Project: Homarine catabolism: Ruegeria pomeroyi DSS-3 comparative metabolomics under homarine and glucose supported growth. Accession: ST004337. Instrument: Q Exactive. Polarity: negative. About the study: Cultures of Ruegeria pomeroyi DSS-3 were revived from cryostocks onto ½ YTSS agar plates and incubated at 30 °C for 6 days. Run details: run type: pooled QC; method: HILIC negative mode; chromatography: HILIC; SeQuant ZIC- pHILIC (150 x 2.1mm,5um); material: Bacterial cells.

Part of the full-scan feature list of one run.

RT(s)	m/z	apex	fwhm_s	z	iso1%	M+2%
1389	110.043	2.5e5	31	-	-	-
1389	61.017	2.3e5	4	-	-	-
1389	116.024	1.6e5	29	-	-	-
1389	162.959	1.4e5	108	-	-	-
1389	200.094	6.9e4	15	-	-	-
1389	235.083	5.9e4	5	-	-	-
1389	169.051	5.5e4	8	-	-	-
1389	195.052	5.2e4	9	-	-	-
1389	180.957	5.0e4	22	-	-	-
1389	99.008	4.8e4	33	-	-	-
1389	190.918	4.6e4	17	-	-	-
1390	89.013	1.3e5	27	-	-	-
1391	314.886	6.1e4	31	-	-	-
1391	254.919	5.3e4	35	-	-	-
1391	156.996	4.2e4	11	-	-	-
1391	322.862	3.9e4	8	-	-	-
1392	156.942	2.9e5	100	-	-	-
1392	222.914	1.9e5	59	-	-	-
1392	250.948	9.9e4	55	-	-	-
1392	256.890	9.7e4	35	-	-	-
1392	213.087	5.0e4	9	-	-	-
1392	215.068	3.8e4	8	-	-	-
1393	214.080	1.2e5	28	-	-	-
1393	196.062	6.8e4	11	-	-	-
1393	328.879	6.1e4	27	-	-	-
1393	93.019	4.3e4	9	-	-	-
1394	61.998	1.1e5	132	-	-	-
1394	122.966	9.5e4	130	-	-	-
1395	61.016	3.7e5	5	-	-	-
1395	117.018	8.6e4	11	-	-	-
1395	158.908	6.0e4	6	-	-	-
1396	135.030	1.6e5	32	-	-	-
1396	61.037	7.0e4	12	-	-	-
1396	171.138	5.2e4	28	-	-	-
1396	248.079	3.8e4	6	-	-	-
1397	118.008	9.6e4	9	-	-	-
1397	230.104	6.8e4	32	-	-	-
1397	255.100	6.8e4	39	-	-	-
1397	199.073	6.2e4	14	-	-	-
1397	285.110	5.9e4	12	-	-	-
1397	107.060	4.7e4	8	-	-	-
1398	128.045	6.4e4	21	-	-	-
1398	148.014	4.4e4	18	-	-	-
1398	103.003	3.9e4	10	-	-	-
1398	103.014	3.9e4	8	-	-	-
1399	215.093	5.2e4	8	-	-	-
1399	122.054	3.9e4	7	-	-	-
1400	94.040	9.9e4	18	-	-	-
1400	210.078	7.7e4	29	-	-	-
1400	84.044	7.1e4	20	-	-	-
1400	110.037	5.9e4	9	-	-	-
1400	122.071	5.8e4	27	-	-	-
1400	158.071	5.6e4	13	-	-	-
1400	164.938	5.5e4	47	-	-	-
1400	108.032	5.5e4	8	-	-	-
1400	213.088	4.9e4	11	-	-	-
1401	147.019	6.0e4	12	-	-	-
1401	243.100	5.6e4	37	-	-	-
1401	214.079	7.6e4	9	-	-	-
1401	219.052	5.2e4	12	-	-	-
1401	242.104	5.1e4	13	-	-	-
1403	61.036	1.1e5	47	-	-	-
1403	61.009	8.0e4	14	-	-	-
1403	160.070	5.9e4	9	-	-	-
1404	64.005	5.4e4	10	-	-	-
1404	111.038	4.4e4	11	-	-	-
1405	215.068	5.0e4	10	-	-	-
1406	154.959	9.2e4	65	-	-	-
1406	136.039	6.2e4	9	-	-	-
1406	108.032	4.3e4	6	-	-	-
1407	116.927	1.2e5	29	-	-	-
1407	96.984	7.2e4	8	-	-	-
1407	314.886	6.3e4	18	-	-	-
1407	237.124	4.8e4	7	-	-	-
1407	273.110	4.2e4	9	-	-	-
1408	165.066	7.6e4	33	-	-	-
1408	226.896	7.2e4	25	-	-	-
1408	148.961	6.3e4	33	-	-	-
1408	145.040	5.6e4	14	-	-	-
1408	61.004	5.4e4	10	-	-	-
1408	236.079	4.8e4	16	-	-	-
1409	95.060	1.1e5	20	-	-	-
1409	61.009	8.3e4	8	-	-	-
1410	155.035	6.6e4	14	-	-	-
1410	115.002	5.8e4	18	-	-	-
1410	120.032	5.3e4	12	-	-	-
1411	61.017	3.3e5	5	-	-	-
1411	95.979	2.6e5	58	-	-	-
1411	146.071	1.7e5	109	-	-	-
1411	198.078	1.3e5	100	-	-	-
1411	107.037	8.6e4	35	-	-	-
1411	169.051	8.5e4	36	-	-	-
1411	178.073	8.5e4	12	-	-	-
1411	227.057	6.0e4	12	-	-	-
1411	131.044	4.7e4	11	-	-	-
1412	84.008	2.7e5	12	-	-	-
1412	158.908	7.4e4	18	-	-	-
1412	160.909	7.1e4	15	-	-	-
1412	148.062	6.9e4	14	-	-	-
1412	202.062	5.9e4	13	-	-	-
1412	233.068	5.9e4	26	-	-	-
1412	162.041	5.2e4	12	-	-	-
1412	225.062	4.5e4	6	-	-	-
1413	216.089	2.0e5	46	-	-	-
1413	328.925	1.2e5	91	-	-	-
1413	108.008	4.9e4	6	-	-	-
1414	112.003	3.2e5	16	-	-	-
1414	100.039	3.0e5	28	-	-	-
1414	174.066	2.0e5	55	-	-	-
1414	139.061	1.1e5	21	-	-	-
1414	161.082	1.1e5	58	-	-	-
1414	174.030	9.1e4	5	-	-	-
1414	234.099	9.1e4	25	-	-	-
1414	246.099	8.9e4	60	-	-	-
1414	231.088	8.3e4	7	-	-	-
1414	260.079	7.5e4	18	-	-	-
1414	250.094	7.3e4	12	-	-	-
1414	183.067	7.0e4	66	-	-	-
1414	165.049	7.0e4	18	-	-	-
1414	229.084	5.9e4	14	-	-	-
1414	84.989	5.4e4	15	-	-	-
1414	170.046	4.9e4	5	-	-	-
1415	144.056	2.2e5	69	-	-	-
1415	173.082	1.5e5	107	-	-	-
1415	157.011	6.6e4	26	-	-	-
1415	84.021	6.0e4	19	-	-	-
1416	171.067	3.9e5	92	-	-	-
1416	96.968	2.5e5	119	-	-	-
1416	61.009	1.1e5	11	-	-	-
1416	152.082	7.6e4	25	-	-	-
1416	258.100	7.0e4	27	-	-	-
1416	132.039	6.0e4	8	-	-	-
1417	167.065	6.8e4	7	-	-	-
1417	158.072	6.3e4	11	-	-	-
1417	152.034	5.4e4	5	-	-	-
1418	78.958	9.5e4	70	-	-	-
1418	118.008	6.8e4	14	-	-	-
1419	147.067	3.5e5	128	-	-	-
1419	61.001	2.5e5	4	-	-	-
1419	69.016	1.7e5	18	-	-	-
1419	165.077	1.5e5	23	-	-	-
1419	61.026	8.0e4	11	-	-	-
1419	64.018	6.9e4	13	-	-	-
1419	84.021	6.2e4	5	-	-	-
1420	202.073	2.8e5	111	-	-	-
1420	96.976	2.0e5	46	-	-	-
1420	228.089	1.3e5	38	-	-	-
1420	106.016	8.7e4	16	-	-	-
1420	150.049	5.1e4	8	-	-	-
1421	139.014	1.6e5	22	-	-	-
1421	184.062	1.2e5	10	-	-	-
1421	89.023	1.1e5	30	-	-	-
1421	237.124	5.1e4	20	-	-	-
1422	214.080	1.3e5	30	-	-	-
1422	234.099	8.3e4	52	-	-	-
1422	80.024	8.2e4	22	-	-	-
1422	193.036	7.9e4	13	-	-	-
1422	163.070	7.1e4	17	-	-	-
1422	215.068	6.6e4	15	-	-	-
1422	141.049	5.7e4	7	-	-	-
1422	82.048	5.6e4	12	-	-	-
1422	146.046	5.4e4	8	-	-	-
1422	67.001	5.3e4	7	-	-	-
1422	96.984	5.0e4	11	-	-	-
1424	172.062	2.1e5	92	-	-	-
1424	226.073	8.1e4	57	-	-	-
1424	239.078	5.8e4	5	-	-	-
1424	123.846	5.0e4	19	-	-	-
1425	199.062	1.3e5	22	-	-	-
1425	216.052	7.1e4	15	-	-	-
1425	215.093	7.0e4	18	-	-	-
1425	107.011	5.8e4	11	-	-	-
1426	61.017	2.6e5	9	-	-	-
1426	69.016	1.5e5	5	-	-	-
1426	259.095	7.1e4	17	-	-	-
1426	170.046	6.1e4	16	-	-	-
1427	157.051	3.5e5	120	-	-	-
1427	134.071	2.0e5	53	-	-	-
1427	179.065	8.4e4	9	-	-	-
1427	161.035	8.4e4	25	-	-	-
1427	406.902	7.5e4	79	-	-	-
1427	230.068	1.5e5	15	-	-	-
1427	227.068	6.9e4	10	-	-	-
1427	117.029	6.2e4	18	-	-	-
1427	68.024	4.8e4	9	-	-	-
1427	80.000	4.3e4	6	-	-	-
1428	142.050	7.5e4	13	-	-	-
1428	81.008	5.9e4	8	-	-	-
1428	314.886	5.6e4	9	-	-	-
1428	196.062	4.4e4	6	-	-	-
1429	126.055	4.6e4	7	-	-	-
1430	146.054	1.1e5	50	-	-	-
1430	151.070	1.0e5	55	-	-	-
1430	260.079	9.2e4	70	-	-	-
1430	149.082	9.0e4	33	-	-	-
1430	214.081	7.3e4	8	-	-	-
1430	162.049	6.8e4	24	-	-	-
1430	185.056	6.5e4	24	-	-	-
1431	151.062	2.8e5	90	-	-	-
1431	200.094	1.0e5	7	-	-	-
